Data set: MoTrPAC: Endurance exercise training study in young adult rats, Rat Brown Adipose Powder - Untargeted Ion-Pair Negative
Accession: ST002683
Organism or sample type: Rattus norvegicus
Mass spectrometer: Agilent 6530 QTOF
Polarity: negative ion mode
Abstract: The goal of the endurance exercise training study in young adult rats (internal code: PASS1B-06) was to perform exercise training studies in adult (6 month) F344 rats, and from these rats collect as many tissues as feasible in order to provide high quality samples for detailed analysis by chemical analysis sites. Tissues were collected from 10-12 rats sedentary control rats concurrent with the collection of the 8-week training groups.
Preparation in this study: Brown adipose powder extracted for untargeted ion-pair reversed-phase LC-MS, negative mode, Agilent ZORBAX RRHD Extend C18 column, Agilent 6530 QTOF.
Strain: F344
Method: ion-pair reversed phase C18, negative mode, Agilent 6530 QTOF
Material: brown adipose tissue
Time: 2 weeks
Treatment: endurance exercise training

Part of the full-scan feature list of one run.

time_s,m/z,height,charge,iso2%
144,536.219,6.7e3,1,41
144,310.151,6.3e3,-,-
144,277.084,6.1e3,-,-
144,742.396,5.8e3,1,-
144,371.188,5.6e3,-,-
144,215.065,5.5e3,-,-
144,453.193,5.5e3,-,-
144,270.005,5.2e3,-,-
144,115.921,4.7e3,-,-
144,570.143,4.7e3,1,-
144,754.347,3.9e3,-,-
144,246.028,3.8e3,-,-
144,561.171,3.6e3,1,66
144,677.342,3.4e3,-,-
144,748.417,3.3e3,-,-
144,606.183,3.2e3,-,-
144,594.133,3.0e3,1,59
144,606.272,2.9e3,-,-
144,613.311,2.9e3,-,-
144,588.212,2.8e3,-,-
144,741.287,2.8e3,-,-
144,601.358,2.7e3,-,-
144,841.263,2.4e3,-,-
144,523.059,2.4e3,-,-
144,605.286,2.3e3,-,-
144,770.189,2.2e3,1,-
144,907.422,2.2e3,-,-
144,542.239,2.1e3,-,-
144,380.133,2.1e3,-,-
144,271.006,2.1e3,-,-
144,767.278,2.0e3,-,-
145,583.300,1.0e4,1,-
145,377.123,9.3e3,1,41
145,388.052,8.2e3,-,-
145,136.108,8.2e3,-,-
145,306.051,7.4e3,-,-
145,595.339,7.0e3,-,-
145,417.066,6.6e3,1,-
145,454.216,6.2e3,-,-
145,683.276,5.8e3,1,49
145,524.265,5.7e3,-,-
145,100.933,5.3e3,-,-
145,588.115,5.1e3,1,-
145,736.377,5.1e3,1,-
145,383.143,5.0e3,-,-
145,288.181,4.7e3,-,-
145,689.296,4.5e3,-,-
145,618.223,4.4e3,1,-
145,760.368,3.8e3,-,-
145,765.279,3.8e3,-,-
145,435.039,3.6e3,-,-
145,535.110,3.5e3,-,-
145,688.186,3.5e3,-,-
145,818.379,3.1e3,-,-
145,599.143,3.1e3,1,-
145,456.212,3.0e3,-,-
145,824.400,3.0e3,-,-
145,836.350,3.0e3,-,-
145,609.291,2.9e3,-,-
145,741.193,2.8e3,-,-
145,402.159,2.7e3,-,-
145,771.300,2.7e3,-,-
145,696.279,2.7e3,-,-
145,441.257,2.6e3,-,-
145,753.329,2.5e3,-,-
145,714.247,2.5e3,-,-
145,303.042,2.5e3,-,-
145,759.259,2.4e3,-,-
145,448.281,2.3e3,-,-
145,842.372,2.3e3,-,-
145,528.196,2.2e3,-,-
145,582.176,2.2e3,-,-
145,424.140,2.2e3,-,-
145,619.114,2.2e3,-,-
145,385.140,2.1e3,-,-
145,248.024,2.1e3,-,-
145,577.220,2.1e3,-,-
145,558.163,2.1e3,-,-
145,830.329,2.0e3,-,-
145,467.142,2.0e3,-,-
146,396.139,1.1e4,1,-
146,99.926,1.1e4,-,-
146,530.199,9.5e3,1,43
146,132.924,7.3e3,-,-
146,576.161,6.5e3,-,-
146,465.145,5.5e3,-,-
146,694.206,5.0e3,1,55
146,549.216,4.1e3,-,-
146,517.040,3.3e3,-,-
146,303.046,3.2e3,-,-
146,430.081,2.9e3,-,-
146,670.214,2.8e3,-,-
146,682.256,2.7e3,-,-
146,611.181,2.6e3,-,-
146,700.227,2.5e3,-,-
146,670.120,2.4e3,-,-
146,462.132,2.2e3,-,-
146,625.132,2.1e3,-,-
146,437.036,2.1e3,-,-
146,758.237,2.0e3,-,-
